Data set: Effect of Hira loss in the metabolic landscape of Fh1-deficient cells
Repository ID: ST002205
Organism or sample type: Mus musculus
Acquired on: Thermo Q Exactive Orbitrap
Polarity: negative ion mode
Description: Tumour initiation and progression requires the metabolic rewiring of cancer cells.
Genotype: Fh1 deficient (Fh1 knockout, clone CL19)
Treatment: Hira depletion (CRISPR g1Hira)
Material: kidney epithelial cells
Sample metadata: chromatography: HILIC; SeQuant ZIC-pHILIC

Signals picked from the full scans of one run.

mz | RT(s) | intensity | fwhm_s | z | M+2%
187.025 | 802 | 9.8e4 | 8 | - | -
87.009 | 805 | 3.6e5 | 7 | - | -
474.814 | 805 | 7.5e4 | 27 | - | -
117.056 | 806 | 8.7e4 | 88 | - | -
293.046 | 806 | 8.4e4 | 7 | - | -
388.935 | 807 | 8.3e4 | 11 | - | -
140.072 | 809 | 2.9e5 | 90 | - | -
290.968 | 809 | 1.4e5 | 9 | - | -
184.977 | 809 | 1.1e5 | 12 | - | -
219.167 | 810 | 7.5e4 | 7 | - | -
189.041 | 812 | 1.4e5 | 11 | - | -
604.072 | 812 | 1.3e5 | 9 | - | -
125.900 | 812 | 1.3e5 | 26 | - | -
129.033 | 813 | 4.3e5 | 108 | - | -
504.930 | 813 | 9.7e4 | 26 | - | -
219.165 | 813 | 9.3e4 | 43 | - | -
532.843 | 813 | 8.4e4 | 49 | - | -
442.018 | 814 | 2.9e5 | 14 | - | -
580.940 | 814 | 9.1e4 | 22 | - | -
432.858 | 818 | 8.8e4 | 35 | - | -
454.840 | 818 | 8.0e4 | 101 | - | -
196.951 | 819 | 7.8e4 | 54 | - | -
334.880 | 820 | 7.3e5 | 78 | - | -
219.171 | 820 | 2.0e5 | 11 | - | -
125.900 | 820 | 1.0e5 | 11 | - | -
245.031 | 822 | 1.7e5 | 11 | - | -
87.009 | 823 | 3.7e5 | 22 | - | -
263.041 | 825 | 8.3e5 | 11 | 1 | -
175.025 | 825 | 1.5e5 | 21 | - | -
363.126 | 825 | 1.3e5 | 53 | - | -
189.004 | 825 | 1.1e5 | 18 | - | -
201.041 | 825 | 8.2e4 | 22 | - | -
93.035 | 826 | 1.0e6 | 47 | - | -
195.992 | 827 | 9.9e4 | 34 | - | -
234.969 | 827 | 8.9e4 | 54 | - | -
236.984 | 828 | 2.3e5 | 77 | - | -
352.891 | 828 | 1.4e5 | 74 | - | -
136.992 | 829 | 5.9e5 | 81 | - | -
394.847 | 829 | 2.3e5 | 75 | - | -
282.963 | 829 | 1.4e5 | 47 | - | -
125.900 | 829 | 1.0e5 | 12 | - | -
194.083 | 829 | 8.0e4 | 120 | - | -
172.993 | 830 | 1.2e5 | 188 | - | -
161.009 | 830 | 7.8e4 | 13 | - | -
184.986 | 833 | 8.2e5 | 84 | - | -
230.530 | 833 | 5.1e5 | 9 | 2 | -
462.068 | 833 | 3.1e5 | 8 | 1 | -
116.983 | 833 | 1.2e5 | 39 | - | -
159.114 | 833 | 8.4e4 | 12 | - | -
210.541 | 834 | 6.4e5 | 8 | 2 | -
520.067 | 834 | 1.4e5 | 8 | - | -
125.900 | 834 | 1.1e5 | 14 | - | -
444.070 | 834 | 1.0e5 | 7 | - | -
205.036 | 835 | 1.3e5 | 27 | - | -
188.546 | 835 | 8.2e4 | 6 | - | -
179.885 | 836 | 9.1e4 | 14 | - | -
173.009 | 837 | 2.2e5 | 147 | - | -
93.001 | 837 | 9.8e4 | 206 | - | -
194.901 | 840 | 2.9e5 | 51 | - | -
197.895 | 841 | 7.1e5 | 49 | - | -
178.885 | 841 | 6.3e5 | 50 | - | -
481.978 | 842 | 2.7e5 | 42 | 1 | -
198.894 | 842 | 1.8e5 | 49 | - | -
248.024 | 842 | 8.9e4 | 13 | - | -
87.009 | 843 | 3.6e5 | 11 | - | -
202.943 | 843 | 9.4e4 | 32 | - | -
122.033 | 844 | 8.5e4 | 267 | - | -
144.759 | 848 | 1.2e5 | 9 | - | -
601.011 | 849 | 8.5e4 | 9 | - | -
125.900 | 850 | 1.3e5 | 8 | - | -
354.839 | 851 | 1.7e5 | 39 | - | -
101.024 | 853 | 3.7e5 | 58 | - | -
98.967 | 855 | 1.8e5 | 8 | - | -
78.959 | 856 | 9.8e5 | 14 | - | -
85.029 | 856 | 3.1e5 | 71 | - | -
198.954 | 856 | 9.2e4 | 233 | - | -
315.880 | 857 | 8.6e4 | 43 | - | -
434.865 | 858 | 9.1e4 | 55 | - | -
374.847 | 862 | 1.7e5 | 30 | - | -
392.858 | 862 | 1.3e5 | 30 | - | -
111.009 | 863 | 4.7e5 | 42 | - | -
159.030 | 863 | 1.5e5 | 279 | - | -
332.891 | 863 | 1.4e5 | 49 | - | -
219.187 | 864 | 9.5e4 | 20 | - | -
314.881 | 865 | 8.6e5 | 65 | - | -
352.850 | 865 | 3.0e5 | 40 | 1 | -
275.873 | 865 | 2.3e5 | 49 | - | -
268.740 | 865 | 1.7e5 | 269 | - | -
314.962 | 865 | 1.2e5 | 65 | - | -
125.900 | 865 | 1.1e5 | 16 | - | -
316.877 | 865 | 7.6e4 | 54 | - | -
118.918 | 867 | 1.2e5 | 128 | - | -
270.926 | 867 | 1.2e5 | 33 | - | -
196.905 | 867 | 1.0e5 | 33 | - | -
256.911 | 867 | 8.0e4 | 64 | - | -
348.903 | 868 | 1.1e5 | 36 | - | -
356.862 | 868 | 8.0e4 | 68 | - | -
350.901 | 868 | 7.4e4 | 89 | - | -
111.009 | 869 | 5.2e5 | 7 | - | -
453.068 | 869 | 3.1e5 | 11 | 1 | -
141.003 | 869 | 1.3e5 | 170 | - | -
226.030 | 870 | 4.3e5 | 9 | 2 | -
236.903 | 870 | 4.1e5 | 97 | - | -
255.913 | 870 | 1.3e5 | 28 | - | -
296.870 | 871 | 1.0e5 | 62 | - | -
129.092 | 872 | 8.7e5 | 34 | - | -
87.009 | 872 | 4.3e5 | 22 | - | -
198.899 | 872 | 1.0e5 | 47 | - | -
428.017 | 872 | 8.9e4 | 136 | - | -
272.924 | 872 | 8.7e4 | 36 | - | -
276.870 | 872 | 8.1e4 | 44 | - | -
174.989 | 875 | 1.6e5 | 9 | - | -
191.011 | 875 | 9.2e4 | 15 | - | -
336.888 | 876 | 1.3e5 | 63 | - | -
80.965 | 878 | 3.0e5 | 140 | - | -
111.009 | 882 | 7.1e5 | 11 | - | -
351.051 | 883 | 1.2e5 | 8 | - | -
125.900 | 883 | 9.3e4 | 18 | - | -
265.058 | 883 | 9.0e4 | 16 | - | -
149.010 | 883 | 7.9e4 | 92 | - | -
225.008 | 884 | 1.4e5 | 8 | - | -
191.011 | 884 | 9.3e4 | 12 | - | -
234.992 | 886 | 9.8e5 | 8 | 1 | -
358.901 | 886 | 4.7e5 | 15 | - | -
209.009 | 886 | 1.8e5 | 12 | - | -
521.985 | 886 | 1.5e5 | 50 | - | -
300.848 | 886 | 7.6e4 | 8 | - | -
195.906 | 888 | 6.4e5 | 125 | - | -
102.986 | 888 | 3.3e5 | 9 | - | -
273.884 | 888 | 1.4e5 | 110 | - | -
338.989 | 889 | 3.7e5 | 89 | - | -
129.092 | 890 | 7.5e5 | 5 | - | -
272.884 | 894 | 5.6e5 | 111 | - | -
192.912 | 894 | 2.2e5 | 123 | - | -
461.161 | 894 | 8.8e4 | 190 | - | -
125.900 | 895 | 8.3e4 | 13 | - | -
111.009 | 896 | 7.3e5 | 13 | - | -
93.035 | 897 | 1.0e6 | 7 | - | -
129.092 | 898 | 8.7e5 | 9 | - | -
176.896 | 898 | 1.1e5 | 89 | - | -
219.186 | 898 | 8.2e4 | 39 | - | -
73.029 | 899 | 3.9e5 | 188 | - | -
87.009 | 901 | 4.0e5 | 11 | - | -
131.083 | 901 | 4.0e5 | 14 | - | -
293.064 | 901 | 8.1e4 | 16 | - | -
271.082 | 902 | 1.5e5 | 15 | - | -
129.033 | 903 | 3.4e5 | 14 | - | -
196.903 | 903 | 1.6e5 | 125 | - | -
194.901 | 903 | 1.5e5 | 15 | - | -
191.029 | 903 | 9.8e4 | 32 | - | -
178.894 | 903 | 8.7e4 | 92 | - | -
111.009 | 904 | 7.5e5 | 13 | - | -
195.087 | 904 | 8.0e4 | 13 | - | -
125.900 | 905 | 8.5e4 | 13 | - | -
129.092 | 906 | 8.9e5 | 7 | - | -
121.030 | 908 | 8.2e5 | 61 | - | -
80.917 | 908 | 2.8e5 | 61 | - | -
210.992 | 908 | 1.1e5 | 7 | - | -
78.959 | 909 | 6.8e5 | 82 | - | -
87.009 | 909 | 4.1e5 | 16 | - | -
93.035 | 910 | 1.0e6 | 22 | - | -
114.933 | 910 | 3.0e5 | 8 | - | -
176.944 | 911 | 7.7e4 | 89 | - | -
129.092 | 912 | 8.5e5 | 45 | - | -
172.001 | 913 | 9.0e4 | 186 | - | -
80.917 | 917 | 3.3e5 | 12 | - | -
175.947 | 917 | 1.0e5 | 122 | - | -
96.960 | 918 | 7.0e5 | 35 | - | -
390.869 | 918 | 1.5e5 | 89 | 1 | -
143.916 | 918 | 1.3e5 | 149 | - | -
152.987 | 918 | 1.2e5 | 21 | - | -
85.029 | 920 | 3.1e5 | 52 | - | -
80.965 | 922 | 3.0e5 | 53 | - | -
191.029 | 922 | 9.4e4 | 20 | - | -
219.187 | 922 | 8.4e4 | 35 | - | -
93.019 | 922 | 7.7e4 | 180 | - | -
87.009 | 923 | 4.0e5 | 16 | - | -
191.011 | 924 | 1.0e5 | 20 | - | -
125.900 | 924 | 8.7e4 | 8 | - | -
80.917 | 925 | 3.6e5 | 7 | - | -
254.982 | 925 | 9.5e4 | 12 | - | -
156.949 | 925 | 7.7e4 | 89 | - | -
265.149 | 926 | 2.3e5 | 177 | - | -
140.036 | 926 | 1.4e5 | 276 | - | -
111.009 | 927 | 7.8e5 | 15 | - | -
350.862 | 927 | 1.1e5 | 22 | - | -
294.881 | 927 | 9.3e4 | 76 | - | -
75.009 | 929 | 3.9e5 | 98 | - | -
426.891 | 931 | 1.1e5 | 76 | - | -
93.035 | 932 | 1.0e6 | 11 | - | -
90.971 | 932 | 1.7e5 | 207 | - | -
191.011 | 932 | 1.1e5 | 23 | - | -
125.900 | 932 | 8.5e4 | 11 | - | -
136.992 | 935 | 5.3e5 | 67 | - | -
111.009 | 936 | 8.2e5 | 9 | - | -
193.024 | 936 | 2.4e5 | 109 | - | -
372.972 | 936 | 9.6e4 | 46 | - | -
253.924 | 937 | 1.6e5 | 95 | - | -
294.994 | 937 | 1.6e5 | 98 | - | -
312.892 | 938 | 7.3e5 | 94 | - | -
330.902 | 938 | 6.2e5 | 93 | 1 | 9
408.880 | 938 | 1.5e5 | 77 | 1 | -
234.914 | 939 | 9.1e5 | 101 | - | -
155.002 | 939 | 1.0e5 | 46 | - | -
125.900 | 939 | 9.1e4 | 6 | - | -
238.987 | 939 | 7.6e4 | 11 | - | -
313.891 | 940 | 1.3e5 | 85 | - | -
390.951 | 940 | 1.1e5 | 60 | - | -
286.014 | 940 | 9.4e4 | 87 | - | -
219.186 | 940 | 8.0e4 | 23 | - | -
126.056 | 940 | 7.8e4 | 81 | - | -
126.905 | 940 | 7.5e4 | 82 | - | -
80.917 | 942 | 4.6e5 | 16 | - | -
87.009 | 942 | 4.1e5 | 5 | - | -
348.913 | 942 | 2.5e5 | 83 | - | -
107.934 | 942 | 1.3e5 | 70 | - | -
235.914 | 942 | 9.5e4 | 90 | - | -
270.935 | 942 | 8.2e4 | 69 | - | -
78.919 | 943 | 3.9e5 | 69 | - | -
105.936 | 943 | 2.6e5 | 283 | - | -
191.029 | 944 | 1.2e5 | 40 | - | -
254.921 | 945 | 1.2e5 | 54 | - | -
172.026 | 946 | 1.2e5 | 122 | - | -
282.099 | 946 | 9.8e4 | 119 | - | -
215.057 | 947 | 3.1e5 | 130 | - | -
125.900 | 947 | 1.1e5 | 15 | - | -
121.030 | 949 | 8.3e5 | 45 | - | -
312.973 | 949 | 1.9e5 | 83 | - | -
330.862 | 949 | 1.4e5 | 54 | - | -
155.002 | 949 | 1.0e5 | 26 | - | -
111.009 | 950 | 8.2e5 | 8 | - | -
87.009 | 950 | 4.2e5 | 11 | - | -
136.992 | 951 | 5.1e5 | 36 | - | -
80.917 | 952 | 4.5e5 | 12 | - | -
117.929 | 952 | 1.4e5 | 125 | - | -
254.883 | 953 | 6.2e5 | 69 | - | -
78.919 | 953 | 4.1e5 | 13 | - | -
191.011 | 953 | 1.1e5 | 19 | - | -
296.114 | 956 | 8.1e4 | 75 | - | -
111.009 | 957 | 8.5e5 | 9 | - | -
252.885 | 957 | 5.9e5 | 80 | - | -
219.186 | 958 | 8.3e4 | 26 | - | -
332.860 | 959 | 1.6e5 | 59 | 1 | -
229.072 | 959 | 1.5e5 | 124 | - | -
140.072 | 960 | 7.5e5 | 115 | - | -
78.919 | 960 | 4.5e5 | 8 | - | -
140.011 | 960 | 1.0e5 | 164 | - | -
172.971 | 960 | 7.9e4 | 81 | - | -
129.092 | 961 | 7.9e5 | 6 | - | -
80.917 | 961 | 4.4e5 | 9 | - | -
87.009 | 961 | 4.3e5 | 15 | - | -
98.967 | 961 | 2.0e5 | 132 | - | -
125.900 | 961 | 9.4e4 | 22 | - | -
240.088 | 961 | 9.3e4 | 141 | - | -
212.971 | 961 | 7.6e4 | 8 | - | -
93.035 | 963 | 1.0e6 | 36 | - | -
260.874 | 963 | 7.8e4 | 12 | - | -
111.009 | 965 | 7.4e5 | 7 | - | -
191.029 | 965 | 1.1e5 | 15 | - | -
259.083 | 965 | 7.7e4 | 82 | - | -
184.062 | 967 | 3.4e5 | 116 | - | -
75.009 | 968 | 3.9e5 | 53 | - | -
80.965 | 968 | 2.6e5 | 39 | - | -
129.092 | 970 | 7.9e5 | 14 | - | -
78.919 | 971 | 4.0e5 | 11 | - | -
94.993 | 971 | 3.6e5 | 89 | - | -
340.841 | 971 | 1.5e5 | 13 | - | -
80.917 | 972 | 4.4e5 | 18 | - | -
129.033 | 972 | 4.0e5 | 87 | - | -
158.926 | 972 | 2.7e5 | 12 | - | -
147.030 | 973 | 5.8e5 | 169 | - | -
101.024 | 973 | 3.7e5 | 130 | - | -
199.061 | 973 | 1.8e5 | 268 | - | -
438.818 | 973 | 8.9e4 | 12 | - | -
156.067 | 974 | 1.6e5 | 253 | - | -
195.051 | 974 | 1.1e5 | 87 | - | -
203.057 | 976 | 7.7e4 | 77 | - | -
219.187 | 976 | 7.6e4 | 7 | - | -
93.035 | 977 | 9.8e5 | 8 | - | -
100.986 | 977 | 7.1e5 | 43 | - | -
235.954 | 977 | 3.8e5 | 19 | - | -
121.030 | 978 | 8.1e5 | 47 | - | -
142.917 | 978 | 1.8e5 | 60 | - | -
243.088 | 978 | 1.3e5 | 69 | - | -
239.093 | 978 | 8.0e4 | 141 | - | -
201.077 | 979 | 1.5e5 | 81 | - | -
241.072 | 979 | 1.1e5 | 177 | - | -
146.046 | 979 | 9.7e4 | 95 | - | -
239.141 | 980 | 6.3e5 | 73 | - | -
173.046 | 980 | 3.0e5 | 158 | - | -
159.066 | 980 | 1.8e5 | 183 | - | -
313.932 | 980 | 1.5e5 | 18 | - | -
238.911 | 980 | 7.6e4 | 29 | - | -
93.035 | 981 | 1.0e6 | 6 | - | -
78.919 | 981 | 3.9e5 | 19 | - | -
129.092 | 983 | 8.4e5 | 107 | - | -
165.020 | 983 | 5.6e5 | 265 | - | -
238.109 | 983 | 4.7e5 | 248 | 1 | -
187.061 | 983 | 2.2e5 | 72 | - | -
140.920 | 983 | 1.8e5 | 43 | - | -
398.825 | 983 | 8.9e4 | 13 | - | -
269.104 | 985 | 8.2e4 | 122 | - | -
227.093 | 985 | 7.5e4 | 68 | - | -
260.893 | 986 | 1.1e5 | 49 | - | -
116.960 | 986 | 8.1e4 | 31 | - | -
80.917 | 987 | 3.4e5 | 14 | - | -
96.977 | 987 | 1.4e5 | 212 | - | -
185.046 | 987 | 1.4e5 | 182 | - | -
170.083 | 987 | 1.1e5 | 186 | - | -
238.128 | 987 | 8.8e4 | 68 | - | -
240.144 | 987 | 8.6e4 | 25 | - | -
293.177 | 988 | 4.0e5 | 117 | 1 | -
164.036 | 988 | 2.6e5 | 33 | - | -
173.958 | 988 | 2.1e5 | 20 | - | -
174.955 | 988 | 1.4e5 | 21 | - | -
219.187 | 988 | 8.3e4 | 9 | - | -
93.035 | 990 | 9.8e5 | 8 | - | -
154.948 | 990 | 3.8e5 | 20 | - | -
95.980 | 990 | 2.1e5 | 205 | - | -
444.200 | 990 | 1.3e5 | 19 | - | -
232.925 | 991 | 2.3e5 | 19 | - | -
78.959 | 992 | 3.5e5 | 9 | - | -
76.970 | 992 | 2.8e5 | 16 | - | -
154.037 | 992 | 1.2e5 | 26 | - | -
181.072 | 992 | 8.2e4 | 13 | - | -
146.966 | 993 | 3.7e5 | 7 | - | -
381.204 | 993 | 1.3e5 | 20 | - | -
125.900 | 994 | 1.0e5 | 14 | - | -
101.981 | 994 | 9.1e4 | 7 | - | -
120.972 | 996 | 1.3e5 | 94 | - | -
156.943 | 997 | 1.1e5 | 6 | - | -
204.914 | 997 | 9.9e4 | 6 | - | -
180.952 | 997 | 8.5e4 | 5 | - | -
118.952 | 998 | 4.2e5 | 13 | - | -
206.047 | 998 | 3.4e5 | 8 | - | -
85.029 | 998 | 2.7e5 | 14 | - | -
290.030 | 998 | 1.5e5 | 3 | - | -
266.930 | 998 | 1.4e5 | 6 | - | -
377.984 | 998 | 1.1e5 | 5 | - | -
244.906 | 998 | 8.4e4 | 3 | - | -
158.944 | 999 | 7.9e5 | 13 | - | -
264.909 | 999 | 5.8e5 | 16 | - | -
184.964 | 999 | 2.4e5 | 9 | - | -
312.012 | 999 | 2.2e5 | 8 | - | -
81.991 | 999 | 2.0e5 | 3 | - | -
250.037 | 999 | 2.0e5 | 9 | - | -
304.902 | 999 | 1.4e5 | 5 | - | -
224.916 | 1000 | 8.3e5 | 10 | - | -
100.983 | 1001 | 5.3e5 | 9 | - | -
370.874 | 1001 | 4.7e5 | 20 | - | -
330.881 | 1001 | 4.2e5 | 13 | - | -
82.973 | 1001 | 4.1e5 | 7 | - | -
352.863 | 1001 | 3.4e5 | 11 | - | -
268.919 | 1001 | 2.6e5 | 7 | - | -
323.884 | 1002 | 2.8e5 | 14 | - | -
355.902 | 1002 | 2.7e5 | 13 | - | -
162.953 | 1004 | 1.0e6 | 15 | - | -
431.869 | 1004 | 1.0e6 | 11 | - | -
440.887 | 1004 | 1.0e6 | 14 | - | -
537.834 | 1004 | 7.1e5 | 7 | - | -
462.870 | 1004 | 6.7e5 | 14 | - | -
294.887 | 1004 | 6.3e5 | 15 | - | -
482.873 | 1004 | 6.2e5 | 14 | - | -
186.973 | 1004 | 4.8e5 | 20 | - | -
286.891 | 1004 | 4.4e5 | 9 | - | -
727.782 | 1004 | 4.3e5 | 9 | - | -
257.923 | 1004 | 3.3e5 | 7 | - | -
228.842 | 1004 | 1.7e5 | 14 | - | -
169.969 | 1004 | 1.7e5 | 21 | - | -
100.959 | 1004 | 9.5e4 | 7 | - | -
303.910 | 1005 | 8.5e5 | 14 | - | -
508.836 | 1005 | 8.3e5 | 13 | - | -
82.974 | 1005 | 7.0e5 | 7 | - | -
674.798 | 1005 | 6.8e5 | 10 | - | -
648.120 | 1005 | 6.5e5 | 6 | - | -
813.737 | 1005 | 4.9e5 | 10 | - | -
191.951 | 1005 | 4.4e5 | 11 | - | -
473.861 | 1005 | 4.2e5 | 13 | - | -
895.369 | 1005 | 3.9e5 | 9 | - | -
449.845 | 1005 | 3.7e5 | 8 | - | -
110.217 | 1005 | 3.5e5 | 10 | - | -
91.972 | 1005 | 3.3e5 | 10 | - | -
315.403 | 1005 | 3.2e5 | 7 | - | -
73.978 | 1005 | 3.1e5 | 6 | - | -
153.202 | 1005 | 2.7e5 | 9 | - | -
126.710 | 1005 | 1.8e5 | 11 | - | -
70.312 | 1005 | 1.5e5 | 6 | - | -
72.534 | 1005 | 1.4e5 | 5 | - | -
100.219 | 1006 | 1.0e6 | 14 | - | -
643.798 | 1006 | 1.0e6 | 10 | - | -
449.862 | 1006 | 9.8e5 | 14 | - | -
621.817 | 1006 | 9.8e5 | 11 | - | -
739.260 | 1006 | 9.7e5 | 10 | 2 | -
686.278 | 1006 | 9.4e5 | 11 | 2 | -
150.963 | 1006 | 9.3e5 | 20 | - | -
83.726 | 1006 | 8.4e5 | 15 | - | -
897.706 | 1006 | 8.3e5 | 9 | - | -
767.416 | 1006 | 8.3e5 | 6 | - | -
749.763 | 1006 | 8.0e5 | 8 | - | -
73.727 | 1006 | 7.4e5 | 15 | - | -
